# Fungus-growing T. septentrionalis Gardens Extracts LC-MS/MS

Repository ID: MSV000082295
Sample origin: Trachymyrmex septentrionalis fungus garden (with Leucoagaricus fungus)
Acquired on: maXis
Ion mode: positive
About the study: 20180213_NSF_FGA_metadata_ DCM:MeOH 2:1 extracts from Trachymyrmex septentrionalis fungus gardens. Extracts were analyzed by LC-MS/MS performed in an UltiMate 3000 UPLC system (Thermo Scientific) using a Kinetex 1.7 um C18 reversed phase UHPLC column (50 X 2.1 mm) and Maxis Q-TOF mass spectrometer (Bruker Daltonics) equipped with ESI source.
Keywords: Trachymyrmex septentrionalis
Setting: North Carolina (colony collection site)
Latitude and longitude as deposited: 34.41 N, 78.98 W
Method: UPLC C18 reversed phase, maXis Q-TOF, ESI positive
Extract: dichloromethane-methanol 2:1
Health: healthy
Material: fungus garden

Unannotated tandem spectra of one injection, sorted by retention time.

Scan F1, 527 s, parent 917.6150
mz:219.171 int:101
mz:259.170 int:138
mz:267.126 int:119
mz:415.174 int:1000
mz:416.176 int:302
mz:471.236 int:866
mz:472.238 int:215
mz:527.303 int:842
mz:528.306 int:338
mz:563.230 int:274
mz:564.239 int:66
mz:581.238 int:261
mz:582.238 int:69
mz:583.358 int:86
mz:619.282 int:164
mz:620.297 int:78
mz:637.297 int:157
mz:638.304 int:63
mz:675.359 int:187
mz:693.369 int:65
mz:731.421 int:117
mz:732.412 int:57

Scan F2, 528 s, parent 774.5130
mz:107.084 int:36
mz:117.093 int:32
mz:119.087 int:35
mz:149.133 int:31
mz:157.118 int:33
mz:184.073 int:653
mz:185.082 int:49
mz:306.164 int:30
mz:334.161 int:160
mz:335.255 int:132
mz:336.267 int:33
mz:337.268 int:33
mz:352.184 int:46
mz:519.286 int:35
mz:542.365 int:41
mz:602.371 int:92
mz:654.462 int:34
mz:714.492 int:171
mz:715.492 int:79
mz:772.495 int:54
mz:772.579 int:61
mz:774.510 int:1000

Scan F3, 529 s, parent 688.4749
mz:155.009 int:25
mz:216.144 int:28
mz:235.133 int:24
mz:244.141 int:43
mz:251.091 int:153
mz:280.146 int:28
mz:290.137 int:64
mz:305.179 int:49
mz:308.145 int:119
mz:309.147 int:31
mz:404.206 int:102
mz:426.393 int:24
mz:433.252 int:28
mz:516.334 int:121
mz:517.326 int:36
mz:576.355 int:57
mz:577.372 int:28
mz:628.454 int:306
mz:629.459 int:97
mz:630.460 int:34
mz:686.466 int:165
mz:688.476 int:1000

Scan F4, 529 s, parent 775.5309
mz:135.117 int:110
mz:184.073 int:1000
mz:185.078 int:157
mz:277.268 int:108
mz:288.152 int:110
mz:331.180 int:78
mz:334.168 int:272
mz:335.254 int:144
mz:389.250 int:111
mz:409.337 int:69
mz:447.288 int:147
mz:505.335 int:125
mz:531.503 int:70
mz:604.381 int:77
mz:621.419 int:70
mz:662.393 int:69
mz:714.500 int:295
mz:716.514 int:69
mz:772.495 int:68
mz:773.510 int:130
mz:773.569 int:69
mz:775.526 int:533

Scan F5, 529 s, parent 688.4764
mz:216.098 int:28
mz:234.151 int:39
mz:244.131 int:39
mz:251.088 int:78
mz:262.140 int:50
mz:290.136 int:63
mz:305.171 int:30
mz:308.150 int:111
mz:309.154 int:35
mz:404.202 int:36
mz:433.265 int:44
mz:514.314 int:38
mz:516.329 int:96
mz:517.332 int:29
mz:576.355 int:83
mz:589.519 int:25
mz:626.440 int:35
mz:628.453 int:276
mz:629.455 int:58
mz:630.451 int:25
mz:686.455 int:90
mz:688.476 int:1000

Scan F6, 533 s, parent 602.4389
mz:109.064 int:26
mz:115.109 int:26
mz:154.124 int:29
mz:169.007 int:28
mz:221.165 int:33
mz:236.124 int:36
mz:242.083 int:26
mz:333.202 int:31
mz:376.169 int:43
mz:378.187 int:47
mz:432.233 int:30
mz:434.256 int:29
mz:488.297 int:95
mz:490.313 int:196
mz:491.104 int:28
mz:491.317 int:51
mz:492.316 int:38
mz:546.376 int:35
mz:547.380 int:30
mz:558.029 int:49
mz:600.424 int:194
mz:602.434 int:1000

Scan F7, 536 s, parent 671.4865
mz:95.086 int:168
mz:198.048 int:186
mz:209.111 int:235
mz:211.061 int:163
mz:223.135 int:205
mz:247.127 int:153
mz:263.232 int:192
mz:335.227 int:174
mz:392.289 int:143
mz:418.269 int:146
mz:431.278 int:365
mz:445.290 int:137
mz:502.359 int:144
mz:542.362 int:127
mz:542.399 int:472
mz:571.401 int:134
mz:583.395 int:1000
mz:584.403 int:437
mz:653.473 int:161
mz:654.477 int:161
mz:669.480 int:205
mz:671.487 int:365

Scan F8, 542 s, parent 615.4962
mz:95.047 int:155
mz:107.086 int:103
mz:121.102 int:166
mz:135.115 int:108
mz:145.103 int:173
mz:154.082 int:125
mz:168.104 int:126
mz:172.098 int:130
mz:173.133 int:224
mz:186.114 int:217
mz:187.150 int:136
mz:203.148 int:129
mz:221.186 int:109
mz:238.222 int:111
mz:269.226 int:99
mz:297.238 int:106
mz:335.262 int:108
mz:517.385 int:138
mz:531.386 int:128
mz:541.507 int:104
mz:584.498 int:131
mz:615.492 int:1000

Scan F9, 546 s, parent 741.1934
mz:149.049 int:173
mz:149.132 int:117
mz:167.058 int:136
mz:194.995 int:156
mz:221.081 int:204
mz:239.095 int:338
mz:250.249 int:129
mz:262.251 int:278
mz:266.994 int:126
mz:276.272 int:314
mz:281.052 int:474
mz:283.029 int:105
mz:290.292 int:107
mz:299.060 int:1000
mz:341.016 int:338
mz:344.974 int:218
mz:347.296 int:95
mz:359.025 int:364
mz:360.018 int:142
mz:415.050 int:193
mz:544.516 int:119
mz:551.505 int:98

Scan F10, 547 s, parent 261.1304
mz:184.099 int:107
mz:186.057 int:79
mz:187.140 int:92
mz:261.129 int:1000

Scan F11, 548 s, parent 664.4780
mz:133.099 int:71
mz:181.107 int:66
mz:216.146 int:87
mz:260.131 int:71
mz:262.258 int:159
mz:278.141 int:201
mz:290.205 int:84
mz:318.201 int:105
mz:334.199 int:112
mz:380.198 int:65
mz:392.274 int:72
mz:436.253 int:65
mz:440.224 int:159
mz:441.227 int:145
mz:442.229 int:69
mz:446.328 int:67
mz:492.326 int:195
mz:493.353 int:94
mz:506.363 int:73
mz:510.343 int:66
mz:552.354 int:676
mz:664.472 int:1000

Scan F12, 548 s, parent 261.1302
mz:121.094 int:87
mz:135.092 int:61
mz:142.078 int:92
mz:146.102 int:131
mz:151.032 int:103
mz:159.113 int:94
mz:174.081 int:88
mz:185.071 int:77
mz:186.052 int:81
mz:191.156 int:113
mz:233.898 int:72
mz:248.131 int:67
mz:261.128 int:1000

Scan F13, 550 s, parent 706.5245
mz:115.077 int:76
mz:177.089 int:81
mz:255.154 int:87
mz:288.114 int:86
mz:306.130 int:185
mz:316.110 int:85
mz:319.281 int:80
mz:334.131 int:73
mz:352.132 int:135
mz:370.159 int:93
mz:418.251 int:158
mz:437.266 int:72
mz:438.271 int:76
mz:464.268 int:74
mz:482.270 int:333
mz:483.275 int:250
mz:485.266 int:84
mz:548.399 int:105
mz:594.412 int:513
mz:703.531 int:83
mz:704.505 int:99
mz:706.528 int:1000

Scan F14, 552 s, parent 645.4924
mz:139.108 int:32
mz:154.120 int:30
mz:177.088 int:1000
mz:178.094 int:107
mz:179.106 int:47
mz:193.121 int:301
mz:194.122 int:29
mz:237.139 int:35
mz:265.177 int:116
mz:281.205 int:55
mz:309.202 int:255
mz:335.222 int:34
mz:337.234 int:229
mz:338.237 int:87
mz:351.257 int:36
mz:353.268 int:31
mz:397.294 int:52
mz:398.292 int:34
mz:469.342 int:64
mz:503.361 int:30
mz:518.394 int:32
mz:559.394 int:107

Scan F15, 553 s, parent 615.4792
mz:167.066 int:45
mz:169.048 int:81
mz:177.053 int:36
mz:177.089 int:1000
mz:178.089 int:89
mz:179.100 int:54
mz:191.104 int:34
mz:193.121 int:441
mz:195.065 int:96
mz:197.080 int:52
mz:213.080 int:38
mz:223.060 int:82
mz:237.145 int:32
mz:241.071 int:112
mz:263.199 int:26
mz:265.171 int:64
mz:309.205 int:115
mz:310.210 int:26
mz:337.237 int:220
mz:338.252 int:32
mz:469.349 int:122
mz:597.453 int:27

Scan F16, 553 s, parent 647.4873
mz:121.099 int:116
mz:142.118 int:116
mz:175.107 int:76
mz:177.086 int:1000
mz:193.119 int:417
mz:209.114 int:150
mz:265.176 int:295
mz:286.145 int:149
mz:309.201 int:111
mz:310.210 int:81
mz:332.220 int:168
mz:338.238 int:82
mz:378.226 int:89
mz:406.220 int:89
mz:407.278 int:270
mz:411.368 int:109
mz:463.339 int:85
mz:470.350 int:106
mz:518.392 int:134
mz:559.403 int:229
mz:560.396 int:124
mz:647.484 int:131

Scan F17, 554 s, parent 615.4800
mz:151.078 int:62
mz:151.107 int:56
mz:169.049 int:98
mz:169.087 int:135
mz:177.089 int:1000
mz:178.088 int:135
mz:179.068 int:127
mz:193.119 int:667
mz:195.066 int:268
mz:196.073 int:70
mz:197.076 int:104
mz:213.072 int:66
mz:221.047 int:72
mz:223.061 int:268
mz:241.071 int:320
mz:242.074 int:61
mz:271.135 int:68
mz:309.202 int:158
mz:337.238 int:287
mz:369.967 int:59
mz:469.353 int:139
mz:568.452 int:59

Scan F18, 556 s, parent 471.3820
mz:165.062 int:123
mz:177.160 int:108
mz:187.107 int:133
mz:199.149 int:127
mz:208.174 int:105
mz:225.168 int:144
mz:229.160 int:133
mz:248.149 int:127
mz:257.192 int:99
mz:259.235 int:117
mz:275.265 int:51
mz:277.186 int:133
mz:285.261 int:94
mz:301.263 int:49
mz:331.229 int:107
mz:397.353 int:1000
mz:398.351 int:827
mz:399.343 int:57
mz:407.333 int:94
mz:423.377 int:88
mz:469.367 int:131
mz:471.379 int:646

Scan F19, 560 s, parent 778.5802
mz:109.099 int:24
mz:117.052 int:23
mz:124.046 int:24
mz:141.071 int:23
mz:159.113 int:26
mz:167.152 int:25
mz:184.073 int:280
mz:185.070 int:27
mz:201.057 int:26
mz:211.089 int:23
mz:222.077 int:23
mz:229.092 int:25
mz:262.145 int:29
mz:403.370 int:27
mz:421.232 int:25
mz:454.220 int:23
mz:465.172 int:27
mz:496.323 int:26
mz:555.193 int:23
mz:720.524 int:31
mz:776.334 int:26
mz:778.581 int:1000

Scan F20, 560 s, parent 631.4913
mz:137.132 int:126
mz:147.128 int:80
mz:157.103 int:120
mz:163.151 int:126
mz:173.142 int:80
mz:179.103 int:91
mz:183.107 int:110
mz:185.093 int:95
mz:189.133 int:96
mz:213.086 int:103
mz:261.228 int:83
mz:313.265 int:181
mz:319.224 int:256
mz:320.230 int:91
mz:321.320 int:86
mz:337.292 int:97
mz:351.207 int:105
mz:376.261 int:81
mz:445.789 int:97
mz:549.182 int:122
mz:628.552 int:91
mz:631.487 int:1000

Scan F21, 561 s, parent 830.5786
mz:184.093 int:37
mz:203.127 int:36
mz:245.172 int:50
mz:252.128 int:38
mz:285.145 int:47
mz:286.144 int:44
mz:297.128 int:56
mz:316.157 int:52
mz:334.166 int:134
mz:339.109 int:45
mz:353.189 int:36
mz:400.243 int:40
mz:617.395 int:46
mz:660.461 int:36
mz:711.479 int:36
mz:718.491 int:39
mz:719.467 int:38
mz:769.545 int:73
mz:770.545 int:192
mz:771.563 int:77
mz:828.554 int:155
mz:830.570 int:1000

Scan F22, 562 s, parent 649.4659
mz:169.090 int:91
mz:173.130 int:57
mz:183.061 int:56
mz:231.086 int:50
mz:239.090 int:77
mz:249.130 int:73
mz:259.244 int:72
mz:263.124 int:62
mz:294.130 int:56
mz:321.281 int:65
mz:366.195 int:69
mz:378.306 int:59
mz:406.224 int:111
mz:438.376 int:53
mz:535.318 int:99
mz:536.266 int:52
mz:537.335 int:300
mz:538.342 int:73
mz:589.433 int:104
mz:646.634 int:61
mz:647.437 int:264
mz:649.461 int:1000

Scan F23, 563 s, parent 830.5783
mz:221.126 int:70
mz:237.075 int:60
mz:244.175 int:46
mz:288.163 int:50
mz:290.194 int:66
mz:302.180 int:66
mz:306.137 int:49
mz:330.180 int:60
mz:334.175 int:167
mz:352.188 int:50
mz:436.221 int:57
mz:482.314 int:48
mz:658.461 int:60
mz:705.481 int:50
mz:719.448 int:56
mz:768.550 int:59
mz:770.549 int:93
mz:771.153 int:44
mz:771.584 int:79
mz:827.464 int:43
mz:828.548 int:75
mz:830.573 int:1000

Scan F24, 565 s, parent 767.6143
mz:184.074 int:281
mz:187.091 int:113
mz:188.158 int:138
mz:199.152 int:150
mz:231.179 int:118
mz:242.097 int:148
mz:244.123 int:110
mz:262.142 int:182
mz:275.164 int:128
mz:288.181 int:128
mz:290.149 int:126
mz:308.151 int:1000
mz:339.105 int:183
mz:382.222 int:173
mz:552.515 int:129
mz:554.405 int:124
mz:615.419 int:116
mz:666.513 int:179
mz:675.479 int:124
mz:707.622 int:163
mz:708.635 int:198
mz:767.615 int:388

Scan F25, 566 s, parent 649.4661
mz:167.074 int:113
mz:185.082 int:106
mz:193.044 int:97
mz:206.165 int:112
mz:211.058 int:308
mz:211.090 int:82
mz:213.081 int:90
mz:222.165 int:83
mz:250.144 int:83
mz:267.121 int:82
mz:294.133 int:169
mz:313.274 int:86
mz:407.287 int:81
mz:423.206 int:94
mz:474.306 int:138
mz:475.306 int:326
mz:535.318 int:228
mz:537.345 int:156
mz:587.420 int:122
mz:587.455 int:179
mz:589.437 int:128
mz:647.454 int:1000

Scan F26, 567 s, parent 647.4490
mz:138.050 int:87
mz:145.103 int:65
mz:165.061 int:127
mz:168.107 int:98
mz:193.045 int:118
mz:195.067 int:132
mz:211.060 int:600
mz:213.075 int:71
mz:232.181 int:75
mz:257.038 int:75
mz:342.200 int:75
mz:363.179 int:97
mz:423.200 int:85
mz:445.311 int:68
mz:474.306 int:185
mz:475.302 int:158
mz:535.325 int:428
mz:536.335 int:77
mz:587.427 int:246
mz:588.435 int:91
mz:590.267 int:79
mz:647.451 int:1000

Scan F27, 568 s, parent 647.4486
mz:95.081 int:87
mz:109.119 int:121
mz:131.087 int:98
mz:145.101 int:109
mz:166.132 int:88
mz:207.136 int:88
mz:208.135 int:97
mz:211.062 int:213
mz:213.075 int:131
mz:223.131 int:117
mz:239.091 int:93
mz:278.262 int:85
mz:363.185 int:164
mz:423.196 int:138
mz:474.290 int:130
mz:535.322 int:300
mz:536.320 int:105
mz:587.429 int:324
mz:588.431 int:117
mz:589.432 int:172
mz:629.816 int:85
mz:647.452 int:1000

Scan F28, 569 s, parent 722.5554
mz:121.089 int:56
mz:175.135 int:61
mz:179.070 int:56
mz:207.074 int:56
mz:207.128 int:55
mz:216.142 int:166
mz:234.148 int:192
mz:235.151 int:72
mz:244.140 int:144
mz:248.127 int:65
mz:251.091 int:529
mz:262.144 int:356
mz:263.155 int:69
mz:280.156 int:119
mz:290.140 int:236
mz:308.149 int:1000
mz:309.147 int:124
mz:312.146 int:58
mz:314.904 int:61
mz:393.199 int:70
mz:467.322 int:54
mz:551.500 int:121

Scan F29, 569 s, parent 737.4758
mz:134.103 int:24
mz:141.050 int:24
mz:156.110 int:20
mz:164.008 int:20
mz:220.213 int:21
mz:245.149 int:19
mz:262.137 int:28
mz:263.146 int:25
mz:263.227 int:21
mz:269.231 int:22
mz:279.145 int:32
mz:280.153 int:26
mz:308.145 int:67
mz:369.403 int:27
mz:435.352 int:18
mz:575.431 int:18
mz:599.502 int:39
mz:733.979 int:20
mz:735.424 int:35
mz:735.474 int:25
mz:735.570 int:20
mz:737.473 int:1000

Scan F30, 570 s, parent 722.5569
mz:101.073 int:104
mz:161.060 int:119
mz:216.138 int:119
mz:234.146 int:294
mz:241.189 int:160
mz:244.109 int:85
mz:244.135 int:292
mz:246.145 int:114
mz:251.092 int:373
mz:262.141 int:360
mz:263.147 int:145
mz:271.136 int:88
mz:272.129 int:117
mz:280.152 int:434
mz:288.123 int:145
mz:290.139 int:379
mz:308.149 int:1000
mz:309.156 int:145
mz:326.160 int:171
mz:409.315 int:87
mz:463.280 int:89
mz:551.502 int:257

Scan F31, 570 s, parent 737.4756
mz:107.084 int:64
mz:109.095 int:80
mz:121.100 int:59
mz:125.130 int:69
mz:187.115 int:61
mz:191.167 int:96
mz:244.135 int:60
mz:280.261 int:81
mz:293.180 int:57
mz:293.206 int:55
mz:296.118 int:54
mz:306.285 int:68
mz:308.155 int:93
mz:346.214 int:58
mz:397.306 int:55
mz:486.342 int:60
mz:575.427 int:205
mz:576.435 int:78
mz:599.503 int:177
mz:600.505 int:57
mz:625.536 int:54
mz:737.477 int:1000

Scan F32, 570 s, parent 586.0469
mz:125.992 int:106
mz:165.125 int:110
mz:179.136 int:131
mz:185.051 int:129
mz:185.163 int:140
mz:189.166 int:141
mz:201.130 int:109
mz:224.101 int:116
mz:239.215 int:156
mz:245.057 int:184
mz:259.258 int:114
mz:277.226 int:124
mz:282.289 int:205
mz:298.252 int:105
mz:319.235 int:114
mz:432.357 int:140
mz:501.953 int:117
mz:540.006 int:120
mz:558.013 int:1000
mz:558.182 int:127
mz:566.489 int:112
mz:568.530 int:166

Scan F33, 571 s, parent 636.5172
mz:107.050 int:43
mz:150.088 int:69
mz:163.110 int:88
mz:166.133 int:44
mz:180.225 int:44
mz:190.119 int:82
mz:192.138 int:92
mz:197.082 int:51
mz:216.103 int:93
mz:219.119 int:41
mz:220.098 int:152
mz:225.077 int:78
mz:236.123 int:180
mz:246.108 int:41
mz:262.107 int:393
mz:263.105 int:57
mz:264.122 int:1000
mz:265.129 int:99
mz:266.125 int:53
mz:282.128 int:55
mz:309.186 int:46
mz:378.270 int:42

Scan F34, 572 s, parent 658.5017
mz:123.092 int:20
mz:156.105 int:15
mz:178.157 int:16
mz:184.105 int:15
mz:227.089 int:29
mz:240.188 int:21
mz:279.176 int:22
mz:303.103 int:20
mz:416.239 int:19
mz:424.759 int:15
mz:432.237 int:31
mz:433.244 int:36
mz:434.252 int:43
mz:477.353 int:17
mz:531.377 int:16
mz:544.355 int:147
mz:545.376 int:16
mz:546.376 int:192
mz:547.376 int:120
mz:549.401 int:27
mz:656.482 int:336
mz:658.500 int:1000

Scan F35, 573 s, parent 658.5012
mz:121.902 int:13
mz:138.137 int:14
mz:149.104 int:12
mz:201.167 int:12
mz:231.194 int:15
mz:234.158 int:12
mz:239.174 int:13
mz:282.280 int:29
mz:283.284 int:15
mz:354.199 int:14
mz:357.145 int:17
mz:434.252 int:72
mz:436.255 int:14
mz:544.373 int:24
mz:546.375 int:253
mz:547.379 int:78
mz:547.461 int:14
mz:548.388 int:31
mz:636.628 int:14
mz:655.502 int:13
mz:656.481 int:91
mz:658.499 int:1000

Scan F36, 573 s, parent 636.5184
mz:108.049 int:43
mz:150.089 int:79
mz:163.111 int:295
mz:165.123 int:56
mz:175.110 int:67
mz:181.120 int:68
mz:190.122 int:294
mz:191.127 int:80
mz:192.136 int:280
mz:193.153 int:57
mz:218.116 int:223
mz:219.119 int:61
mz:220.096 int:103
mz:221.100 int:46
mz:236.129 int:160
mz:237.133 int:53
mz:246.112 int:48
mz:262.107 int:87
mz:263.109 int:89
mz:264.121 int:1000
mz:265.128 int:195
mz:282.135 int:124

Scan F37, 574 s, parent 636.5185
mz:123.117 int:40
mz:150.089 int:116
mz:163.109 int:129
mz:168.105 int:38
mz:181.118 int:45
mz:182.124 int:49
mz:190.122 int:434
mz:191.104 int:49
mz:192.137 int:312
mz:193.141 int:57
mz:208.130 int:60
mz:218.117 int:150
mz:219.120 int:78
mz:219.177 int:36
mz:220.125 int:40
mz:236.127 int:277
mz:237.132 int:69
mz:264.121 int:1000
mz:265.129 int:175
mz:266.122 int:50
mz:282.128 int:73
mz:283.132 int:58

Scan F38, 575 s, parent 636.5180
mz:125.065 int:61
mz:150.090 int:119
mz:162.124 int:97
mz:163.112 int:73
mz:165.056 int:58
mz:179.104 int:66
mz:181.118 int:94
mz:190.123 int:276
mz:192.139 int:323
mz:193.134 int:67
mz:209.114 int:91
mz:218.120 int:95
mz:234.120 int:72
mz:236.129 int:90
mz:237.132 int:65
mz:264.125 int:1000
mz:265.126 int:82
mz:266.119 int:68
mz:282.015 int:55
mz:282.136 int:122
mz:285.187 int:54
mz:633.519 int:93

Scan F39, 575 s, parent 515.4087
mz:95.093 int:25
mz:107.086 int:23
mz:110.104 int:27
mz:127.072 int:16
mz:185.131 int:12
mz:241.898 int:14
mz:256.264 int:14
mz:262.249 int:24
mz:269.897 int:13
mz:284.293 int:24
mz:397.801 int:14
mz:458.417 int:17
mz:472.963 int:14
mz:483.379 int:523
mz:484.382 int:173
mz:485.340 int:12
mz:485.389 int:33
mz:487.407 int:14
mz:494.494 int:28
mz:515.405 int:1000

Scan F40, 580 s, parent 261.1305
mz:134.059 int:93
mz:150.072 int:64
mz:161.099 int:147
mz:163.107 int:84
mz:172.873 int:42
mz:200.863 int:63
mz:236.886 int:106
mz:261.129 int:1000

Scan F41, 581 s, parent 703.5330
mz:120.086 int:232
mz:135.081 int:261
mz:147.114 int:258
mz:154.133 int:235
mz:177.089 int:1000
mz:232.945 int:281
mz:249.142 int:281
mz:265.184 int:865
mz:277.233 int:238
mz:279.219 int:284
mz:336.209 int:290
mz:337.226 int:548
mz:339.231 int:255
mz:371.099 int:252
mz:378.308 int:402
mz:379.331 int:235
mz:407.322 int:284
mz:439.289 int:232
mz:550.399 int:369
mz:594.398 int:959
mz:622.009 int:232
mz:683.627 int:343

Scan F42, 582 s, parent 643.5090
mz:121.100 int:21
mz:177.088 int:1000
mz:178.091 int:98
mz:179.103 int:23
mz:193.119 int:455
mz:194.123 int:74
mz:209.156 int:31
mz:265.177 int:34
mz:337.234 int:438
mz:338.237 int:54
mz:353.267 int:40
mz:365.199 int:72
mz:497.382 int:167
mz:498.376 int:43

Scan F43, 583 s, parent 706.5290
mz:125.091 int:81
mz:135.113 int:112
mz:177.083 int:168
mz:182.074 int:84
mz:183.107 int:118
mz:189.128 int:222
mz:203.142 int:86
mz:264.122 int:88
mz:288.126 int:101
mz:306.128 int:125
mz:338.274 int:89
mz:392.271 int:107
mz:411.249 int:94
mz:436.272 int:161
mz:550.414 int:173
mz:594.390 int:146
mz:595.396 int:168
mz:596.412 int:84
mz:649.512 int:104
mz:671.479 int:93
mz:703.506 int:113
mz:706.521 int:1000

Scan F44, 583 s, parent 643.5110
mz:109.102 int:24
mz:111.117 int:22
mz:165.097 int:33
mz:177.088 int:1000
mz:178.089 int:91
mz:189.173 int:25
mz:193.118 int:571
mz:194.123 int:70
mz:197.176 int:23
mz:209.122 int:21
mz:209.144 int:32
mz:249.143 int:32
mz:265.182 int:49
mz:337.233 int:579
mz:338.232 int:85
mz:349.321 int:23
mz:353.269 int:31
mz:365.191 int:50
mz:366.197 int:46
mz:409.287 int:42
mz:497.374 int:104
mz:498.390 int:46

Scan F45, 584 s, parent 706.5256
mz:111.116 int:70
mz:141.127 int:76
mz:216.122 int:73
mz:236.099 int:76
mz:240.153 int:66
mz:255.141 int:65
mz:285.103 int:64
mz:288.124 int:80
mz:288.160 int:79
mz:307.138 int:72
mz:307.210 int:80
mz:316.192 int:73
mz:352.135 int:74
mz:354.165 int:101
mz:397.269 int:66
mz:427.162 int:85
mz:594.398 int:309
mz:637.493 int:73
mz:638.480 int:82
mz:646.464 int:73
mz:703.440 int:104
mz:706.523 int:1000

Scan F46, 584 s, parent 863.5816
mz:109.065 int:81
mz:117.089 int:116
mz:135.080 int:96
mz:136.044 int:93
mz:189.129 int:88
mz:219.172 int:85
mz:239.033 int:94
mz:251.119 int:96
mz:291.083 int:107
mz:294.176 int:84
mz:311.109 int:250
mz:312.114 int:245
mz:341.165 int:133
mz:367.178 int:116
mz:443.363 int:84
mz:542.408 int:88
mz:693.597 int:83
mz:695.501 int:81
mz:803.556 int:188
mz:804.591 int:113
mz:861.559 int:102
mz:863.591 int:1000

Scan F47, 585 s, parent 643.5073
mz:123.116 int:178
mz:137.099 int:250
mz:177.088 int:1000
mz:178.088 int:264
mz:193.120 int:539
mz:201.164 int:138
mz:215.164 int:147
mz:221.186 int:132
mz:221.222 int:157
mz:268.193 int:157
mz:289.287 int:221
mz:290.286 int:200
mz:299.234 int:157
mz:313.311 int:219
mz:314.220 int:147
mz:318.172 int:184
mz:337.235 int:345
mz:338.245 int:271
mz:365.263 int:149
mz:497.388 int:171
mz:498.381 int:171
mz:640.916 int:172

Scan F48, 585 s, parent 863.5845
mz:133.095 int:316
mz:183.069 int:301
mz:205.063 int:301
mz:220.130 int:536
mz:243.225 int:337
mz:275.127 int:362
mz:293.078 int:362
mz:323.161 int:439
mz:349.187 int:429
mz:433.197 int:337
mz:442.350 int:301
mz:524.226 int:342
mz:545.377 int:383
mz:601.468 int:367
mz:609.391 int:352
mz:690.447 int:332
mz:705.503 int:357
mz:777.525 int:388
mz:801.540 int:326
mz:821.801 int:505
mz:859.551 int:342
mz:861.608 int:1000

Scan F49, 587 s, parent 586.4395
mz:170.039 int:35
mz:306.134 int:97
mz:324.204 int:32
mz:342.229 int:55
mz:362.186 int:165
mz:363.191 int:38
mz:365.670 int:43
mz:393.973 int:35
mz:418.252 int:246
mz:419.247 int:148
mz:420.246 int:98
mz:474.315 int:1000
mz:475.321 int:314
mz:476.001 int:59
mz:476.323 int:57
mz:530.325 int:59
mz:530.370 int:384
mz:531.380 int:172
mz:531.431 int:38
mz:532.375 int:44
mz:558.023 int:71
mz:586.441 int:70

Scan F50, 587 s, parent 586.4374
mz:137.059 int:28
mz:282.167 int:53
mz:306.132 int:57
mz:310.996 int:27
mz:329.963 int:26
mz:333.251 int:44
mz:342.242 int:34
mz:362.192 int:146
mz:416.947 int:41
mz:418.251 int:410
mz:419.253 int:107
mz:455.992 int:22
mz:474.310 int:1000
mz:475.314 int:220
mz:475.364 int:38
mz:475.997 int:25
mz:476.323 int:72
mz:530.373 int:162
mz:531.386 int:131
mz:532.357 int:22
mz:558.013 int:75
mz:586.444 int:83

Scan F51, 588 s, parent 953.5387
mz:107.047 int:121
mz:163.116 int:84
mz:201.090 int:71
mz:287.129 int:100
mz:298.106 int:73
mz:415.179 int:135
mz:471.232 int:138
mz:472.240 int:77
mz:563.124 int:73
mz:563.229 int:1000
mz:564.225 int:277
mz:565.252 int:79
mz:619.284 int:607
mz:620.283 int:258
mz:675.349 int:499
mz:676.353 int:271
mz:677.341 int:106
mz:679.988 int:93
mz:729.298 int:104
mz:730.284 int:74
mz:731.403 int:277
mz:732.420 int:245

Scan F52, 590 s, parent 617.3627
mz:143.088 int:108
mz:159.116 int:122
mz:219.175 int:1000
mz:220.176 int:150
mz:249.987 int:78
mz:257.190 int:92
mz:259.168 int:176
mz:275.078 int:101
mz:306.196 int:76
mz:319.073 int:106
mz:334.109 int:132
mz:335.081 int:77
mz:335.255 int:131
mz:336.114 int:87
mz:336.172 int:94
mz:341.304 int:170
mz:351.124 int:359
mz:423.205 int:102
mz:540.004 int:139
mz:569.294 int:131
mz:582.254 int:107
mz:615.597 int:121

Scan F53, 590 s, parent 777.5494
mz:184.073 int:155
mz:239.090 int:142
mz:267.089 int:244
mz:268.087 int:97
mz:285.093 int:126
mz:286.096 int:156
mz:304.142 int:77
mz:341.168 int:83
mz:391.250 int:80
mz:391.287 int:96
mz:409.279 int:90
mz:493.381 int:91
mz:521.406 int:92
mz:605.411 int:83
mz:663.413 int:78
mz:665.431 int:81
mz:717.547 int:108
mz:718.539 int:163
mz:773.535 int:75
mz:775.541 int:251
mz:775.597 int:129
mz:777.545 int:1000

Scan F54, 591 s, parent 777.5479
mz:184.096 int:69
mz:195.004 int:68
mz:221.080 int:214
mz:247.118 int:61
mz:249.082 int:97
mz:251.136 int:70
mz:267.091 int:239
mz:268.087 int:62
mz:285.092 int:104
mz:286.104 int:95
mz:367.243 int:79
mz:378.327 int:66
mz:391.274 int:62
mz:409.322 int:74
mz:453.280 int:60
mz:612.588 int:83
mz:665.416 int:65
mz:717.513 int:76
mz:719.529 int:83
mz:775.236 int:68
mz:775.530 int:650
mz:777.551 int:1000

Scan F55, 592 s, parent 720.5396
mz:185.003 int:45
mz:234.153 int:48
mz:257.193 int:48
mz:260.133 int:98
mz:278.138 int:130
mz:279.143 int:65
mz:324.152 int:90
mz:385.173 int:64
mz:391.272 int:53
mz:392.274 int:64
mz:410.294 int:70
mz:436.270 int:144
mz:437.291 int:48
mz:452.307 int:112
mz:496.297 int:130
mz:497.295 int:59
mz:548.395 int:137
mz:564.434 int:71
mz:608.420 int:479
mz:609.420 int:204
mz:718.534 int:70
mz:720.541 int:1000

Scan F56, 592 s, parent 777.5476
mz:184.070 int:85
mz:189.159 int:78
mz:201.163 int:63
mz:203.074 int:69
mz:205.057 int:69
mz:221.079 int:238
mz:239.092 int:82
mz:249.083 int:101
mz:250.078 int:89
mz:265.062 int:71
mz:267.088 int:417
mz:285.101 int:89
mz:332.136 int:91
mz:391.282 int:72
mz:605.414 int:65
mz:663.420 int:64
mz:665.436 int:104
mz:717.543 int:99
mz:718.527 int:106
mz:774.549 int:64
mz:775.534 int:590
mz:777.545 int:1000

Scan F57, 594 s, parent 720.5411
mz:114.093 int:52
mz:165.130 int:65
mz:278.138 int:94
mz:279.155 int:58
mz:289.119 int:66
mz:324.143 int:159
mz:325.079 int:58
mz:327.076 int:69
mz:351.248 int:55
mz:436.263 int:162
mz:450.301 int:53
mz:454.279 int:117
mz:464.279 int:58
mz:496.288 int:178
mz:498.298 int:68
mz:548.383 int:82
mz:566.410 int:58
mz:608.334 int:54
mz:608.415 int:466
mz:609.419 int:100
mz:661.525 int:53
mz:720.543 int:1000

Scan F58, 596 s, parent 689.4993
mz:149.135 int:105
mz:153.088 int:71
mz:167.111 int:82
mz:190.982 int:75
mz:217.200 int:102
mz:237.149 int:77
mz:319.292 int:78
mz:354.112 int:69
mz:355.273 int:70
mz:405.353 int:100
mz:407.380 int:69
mz:439.355 int:86
mz:447.240 int:111
mz:465.189 int:63
mz:465.248 int:166
mz:577.370 int:288
mz:578.427 int:67
mz:579.394 int:95
mz:617.456 int:75
mz:647.472 int:67
mz:649.466 int:72
mz:689.495 int:1000

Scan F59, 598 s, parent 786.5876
mz:95.053 int:58
mz:175.149 int:38
mz:184.072 int:196
mz:225.152 int:45
mz:254.012 int:57
mz:263.262 int:39
mz:312.157 int:70
mz:337.151 int:51
mz:338.237 int:44
mz:409.382 int:58
mz:437.344 int:39
mz:473.268 int:38
mz:562.323 int:79
mz:575.494 int:42
mz:674.464 int:72
mz:675.452 int:56
mz:676.455 int:85
mz:677.418 int:39
mz:784.136 int:39
mz:784.566 int:136
mz:784.694 int:52
mz:786.584 int:1000

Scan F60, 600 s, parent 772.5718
mz:133.095 int:192
mz:161.124 int:156
mz:184.071 int:690
mz:194.128 int:215
mz:195.003 int:361
mz:207.136 int:222
mz:248.134 int:159
mz:279.158 int:154
mz:285.023 int:161
mz:321.205 int:211
mz:335.212 int:1000
mz:350.218 int:158
mz:362.297 int:170
mz:391.282 int:482
mz:445.040 int:146
mz:454.334 int:159
mz:512.387 int:151
mz:543.377 int:147
mz:543.452 int:178
mz:613.440 int:161
mz:769.567 int:185
mz:772.571 int:627

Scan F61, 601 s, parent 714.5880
mz:109.104 int:198
mz:113.130 int:147
mz:169.055 int:159
mz:170.051 int:141
mz:197.131 int:199
mz:198.087 int:152
mz:221.049 int:295
mz:223.061 int:414
mz:229.113 int:152
mz:239.059 int:320
mz:241.075 int:1000
mz:257.231 int:134
mz:291.211 int:139
mz:313.131 int:171
mz:345.199 int:142
mz:437.173 int:146
mz:545.422 int:146
mz:573.482 int:154
mz:574.483 int:219
mz:693.517 int:151
mz:711.396 int:152
mz:711.443 int:157

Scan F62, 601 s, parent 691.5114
mz:123.043 int:21
mz:148.975 int:24
mz:151.117 int:22
mz:173.134 int:23
mz:291.122 int:22
mz:380.259 int:21
mz:465.241 int:76
mz:466.236 int:36
mz:467.263 int:131
mz:468.260 int:25
mz:468.302 int:24
mz:527.330 int:26
mz:575.506 int:26
mz:577.370 int:172
mz:578.367 int:67
mz:579.381 int:215
mz:580.417 int:49
mz:581.394 int:97
mz:654.877 int:23
mz:689.275 int:21
mz:689.493 int:463
mz:691.511 int:1000

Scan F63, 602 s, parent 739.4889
mz:95.085 int:84
mz:139.138 int:47
mz:148.118 int:48
mz:161.120 int:46
mz:164.010 int:60
mz:175.114 int:45
mz:279.129 int:50
mz:297.146 int:69
mz:391.252 int:54
mz:393.266 int:50
mz:409.316 int:54
mz:411.349 int:48
mz:463.338 int:51
mz:521.409 int:53
mz:592.467 int:54
mz:599.511 int:201
mz:600.515 int:120
mz:621.454 int:46
mz:736.535 int:50
mz:737.467 int:48
mz:737.590 int:49
mz:739.493 int:1000
